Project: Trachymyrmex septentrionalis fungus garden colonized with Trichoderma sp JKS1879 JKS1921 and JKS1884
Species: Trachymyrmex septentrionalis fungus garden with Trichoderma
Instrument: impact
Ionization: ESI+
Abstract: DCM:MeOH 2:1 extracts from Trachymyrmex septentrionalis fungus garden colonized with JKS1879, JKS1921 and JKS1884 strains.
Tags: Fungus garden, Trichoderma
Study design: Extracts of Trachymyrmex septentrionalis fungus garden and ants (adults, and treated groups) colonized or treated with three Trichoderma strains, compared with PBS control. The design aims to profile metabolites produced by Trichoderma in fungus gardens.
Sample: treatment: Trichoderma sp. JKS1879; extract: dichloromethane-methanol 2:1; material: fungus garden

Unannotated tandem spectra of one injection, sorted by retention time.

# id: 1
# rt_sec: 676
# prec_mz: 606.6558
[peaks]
121.085(2)
235.129(2)
267.267(5)
270.317(2)
282.311(3)
284.292(5)
284.331(5)
285.301(2)
296.334(9)
312.363(2)
338.389(2)
340.393(3)
352.337(2)
352.401(3)
353.384(3)
354.368(5)
356.378(2)
590.656(2)
591.664(3)
603.468(2)
604.678(4)
606.657(100)
END

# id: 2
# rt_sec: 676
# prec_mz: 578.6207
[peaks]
141.151(4)
256.265(6)
267.264(6)
268.261(5)
270.319(7)
282.268(4)
283.322(5)
284.325(10)
295.304(11)
296.328(7)
298.349(5)
300.328(14)
301.329(5)
324.359(12)
338.371(6)
352.401(5)
356.395(7)
426.468(5)
562.629(6)
576.523(4)
576.633(26)
578.623(100)
END

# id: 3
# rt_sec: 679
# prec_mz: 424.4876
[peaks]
97.092(4)
118.091(3)
161.037(3)
189.009(3)
213.076(3)
237.108(3)
256.300(6)
284.302(4)
300.297(4)
300.329(10)
329.179(3)
340.393(5)
368.179(3)
391.430(3)
422.361(3)
424.483(100)
END

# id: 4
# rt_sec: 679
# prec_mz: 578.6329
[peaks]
95.089(5)
262.186(4)
268.303(5)
270.310(8)
284.332(8)
295.244(4)
296.325(9)
298.311(5)
299.308(4)
300.328(11)
310.309(5)
312.354(5)
324.358(4)
326.346(7)
326.381(6)
328.356(4)
340.392(8)
352.395(6)
436.459(4)
560.614(4)
576.645(9)
578.624(100)
END

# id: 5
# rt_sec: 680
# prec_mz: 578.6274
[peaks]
181.126(3)
250.935(4)
254.277(3)
267.275(3)
270.318(9)
282.319(4)
284.331(7)
296.328(6)
300.324(21)
301.324(7)
312.360(4)
318.183(3)
324.359(11)
326.374(12)
328.365(5)
352.389(4)
377.184(3)
466.474(3)
562.628(6)
576.375(4)
576.645(21)
578.625(100)
END

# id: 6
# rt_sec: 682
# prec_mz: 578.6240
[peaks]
97.104(5)
149.102(4)
239.239(4)
267.265(10)
268.298(9)
270.320(6)
272.331(4)
284.334(10)
295.296(7)
296.331(7)
300.327(11)
301.328(5)
310.313(3)
312.354(6)
323.333(6)
324.359(9)
326.377(9)
340.399(5)
562.626(4)
575.425(5)
576.642(15)
578.626(100)
END

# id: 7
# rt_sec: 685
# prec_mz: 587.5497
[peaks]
183.141(4)
237.100(3)
587.545(100)
END

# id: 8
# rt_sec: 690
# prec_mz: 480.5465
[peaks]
143.162(2)
156.182(2)
163.107(2)
167.067(2)
197.007(2)
200.201(2)
228.233(2)
256.302(5)
283.331(2)
284.328(4)
301.322(3)
327.105(3)
356.385(11)
357.387(2)
478.537(3)
480.547(100)
END

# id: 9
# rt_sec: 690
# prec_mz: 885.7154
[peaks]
207.098(6)
477.328(6)
489.317(5)
501.356(11)
502.226(4)
551.492(4)
553.521(5)
573.498(5)
574.320(4)
585.444(4)
588.760(4)
597.384(5)
643.463(5)
714.554(4)
754.598(6)
757.596(100)
758.598(36)
759.607(14)
781.581(4)
797.623(5)
883.725(6)
885.721(15)
END

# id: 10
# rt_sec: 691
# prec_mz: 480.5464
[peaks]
121.067(3)
158.153(4)
200.198(3)
201.014(4)
201.169(4)
228.233(8)
254.282(3)
257.305(3)
267.030(3)
276.014(3)
282.306(3)
293.050(4)
328.351(5)
356.389(10)
357.390(5)
478.313(3)
478.532(4)
480.544(100)
END

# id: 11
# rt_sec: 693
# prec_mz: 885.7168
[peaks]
305.149(5)
377.265(4)
419.204(4)
449.283(5)
491.331(5)
501.347(9)
573.381(6)
573.474(6)
574.492(5)
603.470(4)
644.472(4)
700.590(5)
731.505(4)
754.609(8)
756.577(7)
757.594(100)
758.600(55)
759.600(14)
760.598(5)
781.598(8)
795.645(4)
885.711(10)
END

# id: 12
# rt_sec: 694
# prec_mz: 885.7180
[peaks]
109.109(4)
131.092(5)
207.099(19)
375.247(4)
377.152(5)
501.356(11)
502.361(6)
519.342(4)
552.499(6)
573.384(4)
584.482(4)
687.559(5)
699.514(5)
714.588(4)
745.600(5)
746.443(5)
757.595(100)
758.601(50)
759.604(12)
781.597(11)
868.703(5)
885.708(16)
END

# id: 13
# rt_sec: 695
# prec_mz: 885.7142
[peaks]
207.104(9)
237.105(4)
491.364(4)
501.352(7)
502.347(6)
509.387(4)
551.505(4)
573.362(8)
573.487(6)
645.505(4)
687.581(5)
688.458(4)
714.569(4)
755.561(4)
757.594(100)
758.598(29)
759.600(10)
781.606(11)
782.602(7)
795.605(6)
866.702(4)
883.713(7)
END

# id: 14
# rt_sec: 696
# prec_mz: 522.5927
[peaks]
183.169(3)
200.243(3)
267.268(5)
268.301(4)
269.297(4)
270.318(5)
271.320(4)
296.328(12)
297.332(3)
328.360(3)
329.356(3)
338.381(3)
352.364(4)
353.361(3)
354.375(3)
356.392(4)
430.403(3)
506.564(4)
520.579(11)
522.593(100)
END

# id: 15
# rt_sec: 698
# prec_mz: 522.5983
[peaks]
121.105(3)
123.127(3)
177.090(2)
182.192(2)
239.235(4)
244.261(3)
254.280(2)
268.297(10)
270.310(6)
285.338(3)
296.331(15)
298.300(2)
300.320(2)
328.362(5)
338.398(2)
356.390(3)
457.990(2)
519.889(3)
520.562(7)
522.594(100)
END

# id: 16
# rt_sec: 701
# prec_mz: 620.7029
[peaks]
111.117(5)
135.971(4)
188.987(5)
210.971(5)
249.238(4)
287.954(5)
290.929(5)
300.320(5)
351.378(5)
351.957(9)
354.942(8)
413.980(10)
415.978(10)
455.982(21)
457.993(5)
477.986(23)
478.971(7)
540.002(41)
540.998(10)
558.011(14)
618.585(5)
620.702(100)
END

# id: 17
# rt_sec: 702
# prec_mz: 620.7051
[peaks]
190.131(7)
269.938(11)
289.951(9)
291.950(7)
309.957(8)
349.955(9)
351.959(17)
368.398(10)
393.979(12)
395.958(7)
413.975(12)
435.973(9)
455.989(19)
458.035(8)
475.993(20)
477.985(21)
478.977(8)
540.007(59)
540.998(10)
558.017(26)
618.698(7)
620.705(100)
END

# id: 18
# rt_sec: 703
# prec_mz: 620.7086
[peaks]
204.973(6)
269.931(8)
274.940(10)
296.326(8)
300.303(8)
331.955(16)
373.964(6)
393.967(12)
411.984(7)
413.988(9)
415.975(6)
416.960(6)
455.978(26)
457.982(6)
474.007(6)
475.989(10)
477.985(11)
478.990(6)
538.003(8)
540.006(59)
558.018(28)
620.704(100)
END

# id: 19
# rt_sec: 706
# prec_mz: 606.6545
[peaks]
95.088(2)
133.092(2)
266.291(2)
267.275(6)
268.270(2)
268.299(2)
284.297(3)
284.335(3)
285.308(2)
296.329(3)
300.319(2)
310.342(3)
311.312(2)
323.331(5)
326.378(3)
329.356(2)
352.399(8)
353.400(3)
588.596(2)
590.658(3)
604.670(3)
606.654(100)
END

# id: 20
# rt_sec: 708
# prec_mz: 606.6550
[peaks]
230.185(2)
267.261(5)
268.269(3)
284.288(3)
284.333(3)
295.332(3)
296.331(4)
299.317(2)
300.332(4)
301.319(3)
323.326(9)
340.358(2)
340.392(3)
354.374(3)
370.360(3)
536.576(3)
590.637(2)
591.664(3)
604.644(3)
606.658(100)
END

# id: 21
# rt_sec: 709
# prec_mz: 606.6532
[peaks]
109.106(3)
256.267(2)
267.261(2)
284.322(4)
285.352(2)
296.334(2)
298.313(4)
301.261(2)
310.311(2)
312.359(3)
323.332(4)
326.377(2)
328.345(2)
340.390(3)
352.388(3)
354.337(2)
354.374(3)
355.364(2)
506.510(2)
590.655(4)
604.627(5)
606.655(100)
END

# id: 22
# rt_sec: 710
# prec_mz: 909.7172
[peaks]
317.201(12)
335.220(15)
447.348(15)
575.500(13)
597.487(15)
629.482(13)
656.494(30)
657.491(16)
669.500(24)
740.592(14)
769.604(13)
779.614(20)
780.614(52)
781.598(100)
782.589(39)
783.608(15)
821.627(82)
822.626(38)
823.632(13)
891.704(30)
892.701(17)
909.712(55)
END

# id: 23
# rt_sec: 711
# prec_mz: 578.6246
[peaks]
149.131(4)
239.239(4)
268.304(4)
270.323(4)
280.294(4)
282.308(11)
284.324(9)
295.296(4)
296.320(7)
300.325(30)
301.330(4)
312.366(8)
324.362(9)
326.353(5)
327.385(7)
338.383(4)
340.387(8)
562.623(5)
575.424(5)
576.601(9)
576.646(13)
578.624(100)
END

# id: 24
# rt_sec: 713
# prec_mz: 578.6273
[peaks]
123.124(4)
239.232(7)
256.309(3)
267.275(8)
270.270(4)
271.312(5)
282.313(11)
283.323(4)
295.317(4)
296.335(11)
300.328(19)
314.307(3)
323.331(5)
324.363(12)
326.372(13)
340.393(8)
536.578(5)
562.640(10)
575.418(5)
576.404(7)
576.636(12)
578.630(100)
END

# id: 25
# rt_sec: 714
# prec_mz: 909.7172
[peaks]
207.097(5)
377.264(5)
447.343(6)
501.358(9)
525.355(7)
597.492(6)
629.457(5)
653.473(5)
656.497(6)
669.504(8)
670.518(5)
725.569(4)
779.612(10)
780.613(29)
781.597(100)
782.599(38)
783.606(17)
797.623(8)
821.618(6)
891.708(9)
892.719(5)
909.710(16)
END

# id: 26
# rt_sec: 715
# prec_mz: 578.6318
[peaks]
139.157(18)
207.088(18)
267.265(33)
268.301(24)
271.320(20)
282.309(67)
284.332(25)
295.314(27)
300.326(100)
301.301(26)
301.334(18)
312.356(20)
313.370(25)
323.293(18)
324.365(38)
326.378(61)
335.184(18)
340.409(23)
351.340(18)
352.392(50)
562.623(20)
576.633(58)
END

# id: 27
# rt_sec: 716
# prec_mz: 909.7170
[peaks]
207.098(4)
317.209(5)
461.362(5)
501.350(7)
501.385(6)
525.356(5)
573.404(4)
575.497(8)
597.486(10)
656.492(7)
669.498(7)
670.510(5)
683.511(5)
726.571(6)
779.626(8)
780.620(29)
781.519(6)
781.597(100)
782.602(49)
783.608(20)
784.604(6)
909.730(20)
END

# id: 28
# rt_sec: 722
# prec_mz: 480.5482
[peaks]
112.016(1)
153.989(1)
174.968(1)
226.245(1)
228.267(2)
242.285(1)
256.298(3)
270.314(1)
282.314(1)
284.329(2)
310.332(1)
312.365(2)
324.367(1)
328.357(12)
329.359(1)
338.382(1)
356.390(7)
357.390(1)
370.355(1)
422.463(1)
478.524(3)
480.548(100)
END

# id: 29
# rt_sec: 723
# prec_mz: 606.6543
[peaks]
109.109(2)
267.267(5)
268.280(1)
270.314(2)
284.332(4)
296.327(4)
297.330(1)
298.302(2)
300.322(2)
323.324(3)
324.342(2)
338.367(2)
340.398(1)
352.359(1)
352.394(4)
354.382(1)
589.637(1)
590.657(2)
603.427(1)
603.656(1)
604.670(5)
606.655(100)
END

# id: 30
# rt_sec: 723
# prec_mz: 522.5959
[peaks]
183.158(1)
239.242(2)
249.182(1)
256.303(1)
267.264(3)
268.299(6)
269.297(1)
270.314(6)
272.296(2)
280.291(1)
282.317(1)
284.332(1)
296.333(4)
297.335(1)
300.325(2)
324.359(1)
328.357(1)
340.397(1)
370.406(1)
506.565(2)
520.579(5)
522.595(100)
END

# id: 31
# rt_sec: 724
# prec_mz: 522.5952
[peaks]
109.109(1)
124.087(1)
197.186(1)
235.128(1)
239.245(2)
254.291(1)
265.190(1)
268.302(6)
269.302(2)
270.315(7)
271.314(1)
272.292(1)
284.334(3)
296.331(6)
300.323(1)
340.391(1)
356.390(1)
357.390(1)
506.570(1)
519.573(1)
520.575(4)
522.595(100)
END

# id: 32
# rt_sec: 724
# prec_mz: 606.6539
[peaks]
97.105(2)
99.088(1)
137.145(1)
267.267(4)
270.313(1)
282.279(1)
282.311(1)
284.331(3)
285.331(1)
296.329(6)
323.329(6)
328.349(1)
340.392(4)
352.394(7)
353.398(1)
354.374(2)
590.660(4)
591.677(1)
603.432(1)
604.594(2)
604.657(2)
606.655(100)
END

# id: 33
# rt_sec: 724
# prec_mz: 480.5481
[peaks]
130.069(1)
175.086(1)
187.141(1)
200.238(1)
228.270(2)
230.084(1)
256.297(2)
282.313(1)
284.334(2)
310.342(2)
312.361(2)
328.360(15)
329.361(3)
338.389(1)
339.370(1)
340.390(1)
356.394(5)
357.388(2)
462.474(1)
478.429(1)
478.540(2)
480.548(100)
END

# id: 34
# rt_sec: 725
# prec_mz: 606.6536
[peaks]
95.090(1)
267.267(5)
268.272(1)
284.332(3)
292.296(1)
296.331(6)
297.338(2)
298.307(2)
323.331(5)
324.331(2)
326.378(1)
340.405(1)
341.396(1)
352.395(6)
354.367(2)
354.396(1)
356.392(1)
590.614(1)
590.659(2)
591.664(1)
604.672(3)
606.655(100)
END

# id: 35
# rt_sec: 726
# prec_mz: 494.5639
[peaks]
95.091(1)
240.266(1)
242.283(2)
270.315(2)
273.296(1)
282.313(2)
290.097(1)
296.318(1)
300.275(1)
300.324(22)
301.289(1)
301.322(3)
319.804(2)
324.332(1)
326.337(1)
337.810(2)
338.377(1)
342.333(1)
426.788(1)
478.520(1)
492.543(2)
494.563(100)
END

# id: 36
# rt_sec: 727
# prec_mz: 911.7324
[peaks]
207.102(10)
208.105(4)
501.356(9)
502.347(4)
525.360(8)
526.355(4)
527.373(7)
528.372(6)
597.493(7)
599.505(8)
600.501(4)
629.448(4)
669.467(4)
683.483(4)
684.492(4)
781.593(71)
782.598(48)
783.609(100)
784.611(40)
785.620(9)
909.714(13)
911.733(12)
END

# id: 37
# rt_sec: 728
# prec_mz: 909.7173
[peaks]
109.104(4)
207.102(15)
261.225(3)
377.265(3)
501.350(9)
502.371(4)
525.355(10)
527.365(10)
573.365(4)
577.511(5)
597.477(7)
599.519(3)
629.456(6)
713.567(3)
780.606(6)
781.503(4)
781.598(100)
782.596(49)
783.611(94)
784.620(38)
785.617(8)
909.721(16)
END

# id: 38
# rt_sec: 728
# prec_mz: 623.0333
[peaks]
269.937(7)
287.954(7)
289.947(5)
291.943(7)
311.946(6)
331.954(10)
351.960(8)
393.970(26)
395.966(7)
413.976(14)
415.974(14)
455.986(26)
475.995(30)
477.991(44)
540.006(95)
541.011(17)
558.019(26)
559.015(6)
620.655(10)
620.708(70)
621.440(5)
623.034(100)
END

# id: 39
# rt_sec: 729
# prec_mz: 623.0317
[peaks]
204.978(5)
269.938(5)
289.941(6)
311.949(4)
329.955(5)
331.950(9)
351.959(9)
353.953(5)
373.966(6)
393.971(26)
413.975(17)
415.973(13)
455.989(18)
457.984(5)
475.992(19)
476.999(4)
477.990(34)
540.007(100)
541.007(10)
558.020(29)
620.706(42)
623.034(91)
END

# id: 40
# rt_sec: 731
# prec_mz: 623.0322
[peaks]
125.998(7)
269.937(5)
287.947(5)
289.943(8)
290.921(4)
291.939(5)
331.954(11)
351.959(10)
352.950(4)
353.953(4)
393.971(18)
413.977(12)
415.970(12)
455.988(15)
457.979(10)
475.992(20)
477.986(39)
540.004(94)
541.009(9)
558.018(33)
620.706(28)
623.030(100)
END

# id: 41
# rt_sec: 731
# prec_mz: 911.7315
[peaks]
207.101(11)
286.989(11)
305.978(4)
335.221(5)
447.334(4)
501.354(11)
502.353(4)
525.356(11)
526.362(4)
527.377(7)
528.368(4)
597.472(4)
599.510(4)
629.451(4)
781.599(93)
782.598(62)
783.613(100)
784.612(53)
785.621(11)
909.531(3)
909.734(8)
911.725(13)
END

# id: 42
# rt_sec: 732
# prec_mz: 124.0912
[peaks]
97.034(4)
106.073(5)
107.065(18)
121.095(12)
122.075(4)
122.095(13)
124.090(100)
END

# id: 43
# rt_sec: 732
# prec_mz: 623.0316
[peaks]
204.974(5)
287.946(5)
289.943(5)
311.950(6)
331.955(16)
333.952(6)
351.960(5)
353.955(6)
393.970(23)
413.974(16)
415.972(15)
416.965(6)
455.990(18)
457.980(6)
475.992(17)
477.989(46)
478.978(5)
540.006(96)
541.008(11)
558.016(31)
620.707(13)
623.033(100)
END

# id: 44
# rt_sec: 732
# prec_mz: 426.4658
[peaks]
126.108(2)
144.182(2)
172.207(3)
173.209(2)
200.234(4)
201.242(2)
272.296(30)
273.301(5)
284.322(3)
300.328(7)
301.338(2)
338.377(25)
339.382(6)
340.385(2)
356.389(8)
357.391(4)
424.486(100)
END

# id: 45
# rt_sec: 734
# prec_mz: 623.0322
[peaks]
216.926(6)
226.954(8)
267.943(6)
289.945(7)
291.945(5)
311.950(5)
331.952(14)
351.957(7)
393.972(21)
395.970(6)
413.978(11)
415.969(16)
455.988(16)
457.983(8)
475.991(21)
477.989(34)
478.984(6)
540.004(91)
541.015(12)
558.020(24)
620.703(5)
623.033(100)
END

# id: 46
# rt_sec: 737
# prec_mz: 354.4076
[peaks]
121.103(3)
148.077(2)
148.095(2)
149.074(2)
165.117(3)
172.086(7)
213.111(4)
229.048(3)
230.141(20)
231.144(3)
254.143(3)
254.296(2)
256.967(2)
300.334(3)
312.153(2)
316.109(2)
324.326(2)
335.091(3)
352.743(2)
354.411(100)
END

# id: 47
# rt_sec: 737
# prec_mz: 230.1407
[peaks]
100.096(1)
107.066(18)
111.125(1)
123.097(1)
124.091(36)
125.096(4)
131.066(2)
135.095(1)
137.976(1)
147.090(1)
148.090(32)
149.050(1)
149.087(18)
171.069(1)
172.089(7)
173.088(2)
174.105(1)
185.083(1)
189.115(15)
190.118(3)
213.117(3)
230.141(100)
END

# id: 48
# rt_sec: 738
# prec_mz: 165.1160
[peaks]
95.070(6)
96.073(7)
107.067(41)
108.071(23)
119.052(6)
121.082(5)
123.068(6)
124.092(100)
125.093(11)
148.088(10)
163.100(17)
165.114(10)
END

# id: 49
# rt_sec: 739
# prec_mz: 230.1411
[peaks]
107.005(1)
107.065(14)
108.070(2)
124.091(32)
125.092(5)
133.068(2)
146.085(2)
148.092(28)
149.086(17)
150.087(2)
151.084(1)
156.061(1)
172.090(4)
173.091(1)
174.086(1)
177.958(1)
189.115(11)
190.112(2)
213.115(3)
214.121(1)
228.122(1)
230.140(100)
END

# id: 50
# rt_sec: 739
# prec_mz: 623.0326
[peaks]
269.937(5)
287.948(4)
289.945(8)
291.939(5)
331.953(11)
333.949(4)
351.960(6)
353.957(5)
391.977(4)
393.970(21)
395.964(5)
413.977(17)
415.971(12)
455.985(18)
457.986(6)
475.989(23)
477.991(35)
478.987(6)
540.007(100)
541.008(9)
558.015(33)
623.031(96)
END

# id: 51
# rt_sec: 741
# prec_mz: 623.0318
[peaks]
269.933(5)
287.948(5)
289.940(6)
329.960(4)
331.952(15)
333.949(5)
351.961(7)
353.951(5)
373.962(5)
393.969(21)
395.969(5)
413.976(13)
415.972(11)
455.986(16)
457.983(8)
475.992(25)
477.989(43)
478.987(5)
540.005(94)
541.007(14)
558.017(33)
623.031(100)
END

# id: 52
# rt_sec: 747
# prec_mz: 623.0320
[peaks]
269.937(5)
287.947(5)
289.944(6)
290.927(5)
291.938(4)
329.956(4)
331.954(13)
351.958(8)
353.955(5)
373.964(5)
393.969(24)
413.976(16)
415.973(13)
455.987(18)
457.980(6)
475.992(25)
477.989(38)
478.985(4)
540.006(100)
541.008(11)
558.015(33)
623.032(90)
END

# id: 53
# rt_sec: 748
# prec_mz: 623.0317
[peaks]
269.937(4)
289.944(7)
331.953(10)
351.959(9)
353.954(5)
393.970(20)
413.977(13)
415.973(14)
455.987(20)
457.985(5)
475.993(20)
477.988(33)
478.986(4)
540.005(100)
541.008(9)
558.017(31)
559.020(4)
623.031(98)
END

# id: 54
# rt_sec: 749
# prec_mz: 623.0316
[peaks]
269.938(4)
287.947(4)
289.943(7)
290.929(5)
291.938(4)
329.957(4)
331.953(12)
351.960(8)
393.970(22)
395.966(4)
413.977(12)
415.971(14)
455.987(20)
457.983(6)
475.993(22)
477.989(40)
478.989(5)
540.005(100)
541.007(11)
558.017(32)
559.021(4)
623.031(95)
END

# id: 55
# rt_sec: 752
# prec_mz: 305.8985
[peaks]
97.977(8)
155.975(11)
170.879(8)
172.862(8)
180.913(8)
190.871(15)
201.867(12)
202.872(12)
208.878(20)
214.887(10)
215.901(39)
221.919(8)
224.903(11)
226.894(100)
227.901(14)
230.889(10)
234.185(8)
237.885(9)
252.897(8)
253.896(8)
254.893(14)
262.869(8)
END

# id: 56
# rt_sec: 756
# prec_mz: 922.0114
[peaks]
143.089(4)
244.874(4)
248.892(3)
266.906(4)
282.884(7)
315.871(6)
332.907(5)
503.714(5)
513.868(4)
533.882(4)
537.805(4)
586.148(5)
622.018(8)
627.010(4)
657.202(4)
679.252(3)
727.314(4)
773.323(4)
789.975(3)
820.778(3)
864.417(4)
922.010(100)
END

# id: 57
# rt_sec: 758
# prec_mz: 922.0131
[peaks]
177.964(3)
192.919(3)
225.162(3)
230.888(5)
250.940(3)
252.893(3)
253.831(3)
278.890(3)
301.137(4)
320.862(3)
472.903(3)
530.782(3)
542.428(3)
622.027(11)
623.044(3)
644.011(3)
665.593(3)
677.978(5)
705.979(4)
769.556(3)
880.039(3)
922.010(100)
END

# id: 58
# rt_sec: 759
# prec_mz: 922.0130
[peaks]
173.017(3)
228.938(2)
234.879(3)
238.919(3)
250.907(2)
280.105(3)
301.141(3)
318.847(3)
435.677(2)
496.799(3)
622.024(18)
677.924(2)
698.003(2)
705.844(3)
705.982(5)
715.809(3)
737.134(2)
739.972(3)
789.987(7)
793.142(2)
811.553(3)
922.018(100)
END

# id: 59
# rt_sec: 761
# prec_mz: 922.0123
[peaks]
236.908(2)
270.866(3)
397.034(3)
453.791(3)
533.394(2)
575.776(2)
622.026(17)
623.035(3)
677.975(3)
678.011(3)
780.676(2)
791.882(2)
792.302(2)
840.871(2)
847.011(3)
848.569(4)
898.373(3)
922.013(100)
END

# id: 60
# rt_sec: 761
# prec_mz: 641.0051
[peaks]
151.982(10)
232.933(9)
249.986(9)
266.899(9)
285.107(11)
310.987(18)
338.011(11)
362.887(10)
432.752(12)
480.381(9)
517.990(10)
540.008(9)
546.835(9)
560.404(11)
584.963(10)
591.867(9)
599.958(8)
602.021(100)
603.038(18)
622.024(17)
637.732(8)
640.996(9)
END
